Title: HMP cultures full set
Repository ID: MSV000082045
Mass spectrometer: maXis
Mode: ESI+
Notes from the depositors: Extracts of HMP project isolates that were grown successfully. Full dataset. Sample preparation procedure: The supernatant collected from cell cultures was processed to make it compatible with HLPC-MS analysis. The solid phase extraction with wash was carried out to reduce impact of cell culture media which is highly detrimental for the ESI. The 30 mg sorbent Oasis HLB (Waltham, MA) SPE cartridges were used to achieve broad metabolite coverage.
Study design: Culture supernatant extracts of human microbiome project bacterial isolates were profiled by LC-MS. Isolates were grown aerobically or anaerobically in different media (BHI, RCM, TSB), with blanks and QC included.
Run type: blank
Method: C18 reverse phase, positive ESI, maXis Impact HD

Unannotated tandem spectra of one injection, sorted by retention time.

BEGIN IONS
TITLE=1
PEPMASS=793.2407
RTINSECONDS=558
793.2410 999
299.0578 212
791.2238 197
791.2805 136
790.2266 129
789.2474 113
430.0910 84
790.3350 82
581.1006 77
789.2929 77
237.0771 77
281.0507 77
301.0578 75
297.0894 74
225.0430 73
300.0610 70
283.0313 65
286.0117 65
653.1421 61
359.0344 58
582.1027 58
239.0934 57
355.0729 57
149.0459 55
431.0813 54
420.9950 51
361.0302 49
285.0125 48
END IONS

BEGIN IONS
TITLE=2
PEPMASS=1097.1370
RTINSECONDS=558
929.2246 999
930.2264 948
931.2241 653
932.2293 235
933.2196 103
934.2238 55
1093.2661 43
126.0613 40
1095.1825 38
359.0217 36
1095.3011 35
1094.2587 34
END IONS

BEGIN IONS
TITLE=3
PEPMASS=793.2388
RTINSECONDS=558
793.2395 999
791.2172 214
299.0634 176
790.2133 173
789.2121 143
356.0732 121
791.3016 90
789.2582 88
355.0706 72
359.0279 67
581.1045 62
285.0273 54
507.0746 53
357.0678 52
283.0263 51
300.0605 51
149.0480 50
281.0498 50
147.0630 48
420.9944 47
371.1031 45
283.0543 44
326.9759 43
429.0827 42
445.1187 41
282.0529 40
400.9852 40
416.0411 40
END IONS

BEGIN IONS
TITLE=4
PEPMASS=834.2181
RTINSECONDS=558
371.0985 999
355.0681 870
299.0598 736
225.0439 444
285.0094 439
266.9970 344
372.0988 332
359.0247 329
445.1192 307
300.0555 261
149.0435 260
357.0626 258
207.0317 246
297.0814 246
653.1238 245
223.0609 226
281.0509 209
356.0703 182
237.0786 171
429.0865 152
831.3196 149
224.0630 145
239.0959 122
283.0281 121
301.0549 121
341.0200 116
832.3292 115
167.0513 114
END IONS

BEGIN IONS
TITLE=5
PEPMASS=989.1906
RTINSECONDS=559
989.1898 999
285.0101 163
299.0629 160
930.2349 137
931.2243 136
355.0709 127
987.2709 123
929.2178 121
300.0684 116
429.0850 108
356.0763 92
371.0974 88
985.2954 81
101.0684 71
223.0684 71
985.2390 68
430.0930 65
985.3562 63
932.2216 59
359.0331 58
360.0309 55
281.0525 53
447.1216 53
221.0854 52
489.0611 51
267.0027 50
225.0348 49
282.0552 49
END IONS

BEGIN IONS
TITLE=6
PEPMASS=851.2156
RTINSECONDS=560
371.0999 999
299.0582 873
225.0443 771
281.0495 755
355.0647 634
239.0967 562
563.0681 490
372.1024 440
285.0105 410
848.3048 399
181.0685 391
300.0610 391
400.9831 391
359.0270 380
223.0639 372
519.1067 349
356.0709 323
149.0416 319
520.1100 304
808.0035 300
564.0756 285
847.3101 281
849.2681 281
266.9954 270
415.0386 266
849.3276 254
167.0545 251
357.0683 251
END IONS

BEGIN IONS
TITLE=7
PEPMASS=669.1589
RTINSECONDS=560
355.0703 999
299.0637 684
225.0412 379
356.0696 312
266.9990 305
285.0113 305
371.1012 266
207.0303 240
429.0919 211
359.0246 199
223.0647 194
281.0539 164
300.0626 150
357.0663 148
191.0012 146
149.0414 140
297.0830 119
283.0308 116
373.0877 104
430.0885 95
226.0450 94
265.0193 92
286.0146 89
360.0257 89
372.0992 82
209.0116 81
431.0854 79
282.0464 75
END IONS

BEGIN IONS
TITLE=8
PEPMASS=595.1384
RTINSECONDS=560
299.0619 999
355.0686 651
225.0412 418
223.0639 299
297.0843 210
281.0546 165
300.0617 158
285.0064 150
356.0696 145
266.9967 139
301.0597 126
207.0324 122
283.0284 107
226.0419 80
265.0225 78
282.0493 70
357.0691 67
298.0855 60
191.0010 59
284.0319 58
239.0955 53
268.9843 51
373.0873 47
267.9978 46
227.0251 45
209.0107 42
224.0761 41
249.9930 41
END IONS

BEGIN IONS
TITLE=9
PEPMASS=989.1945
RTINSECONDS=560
989.1915 999
285.0081 95
987.2892 95
149.0453 93
356.0703 92
147.0661 87
355.0719 78
430.0907 77
985.3338 77
266.9963 74
929.2235 73
986.2748 66
654.1369 62
931.2220 60
223.0633 58
299.0640 56
384.9590 56
371.1075 54
418.9987 54
429.0851 52
281.0474 51
490.0546 49
286.0054 47
341.0252 47
400.9888 47
223.0389 45
226.0426 42
505.0852 40
END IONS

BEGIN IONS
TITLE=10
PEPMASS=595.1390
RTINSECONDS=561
299.0622 999
355.0685 811
225.0423 735
297.0827 404
300.0647 392
281.0482 344
223.0674 317
207.0307 257
285.0114 248
301.0584 204
209.0145 187
356.0726 163
266.9945 148
167.0558 138
226.0465 138
371.0997 122
149.0438 100
265.0224 99
286.0078 87
298.0863 87
248.9891 84
268.9810 80
282.0498 76
239.0943 74
224.0593 68
418.9950 61
284.0318 55
283.0313 52
END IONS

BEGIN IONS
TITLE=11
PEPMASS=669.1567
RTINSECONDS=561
355.0678 999
299.0620 851
225.0423 581
223.0642 353
429.0850 331
285.0097 322
357.0685 291
281.0483 252
372.0992 250
356.0709 225
207.0299 220
283.0262 217
430.0921 210
149.0453 208
359.0232 204
147.0656 172
371.1021 169
297.0840 165
300.0584 160
209.0116 156
167.0523 139
431.0925 125
191.0000 121
286.0090 118
268.9777 108
91.0564 103
373.1039 98
266.9950 90
END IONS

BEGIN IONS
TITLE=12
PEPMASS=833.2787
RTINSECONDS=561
833.2719 999
299.0623 363
563.0714 217
147.0673 199
476.0083 199
359.0317 176
355.0731 168
654.1297 153
653.1238 151
430.0925 140
400.9798 131
474.9991 126
637.0926 124
344.9727 119
429.0855 110
360.0220 108
564.0801 108
415.0398 100
341.0163 96
223.0615 93
225.0415 92
285.0071 92
639.0905 87
489.0529 85
239.0891 84
418.9922 81
207.0325 80
326.9639 80
END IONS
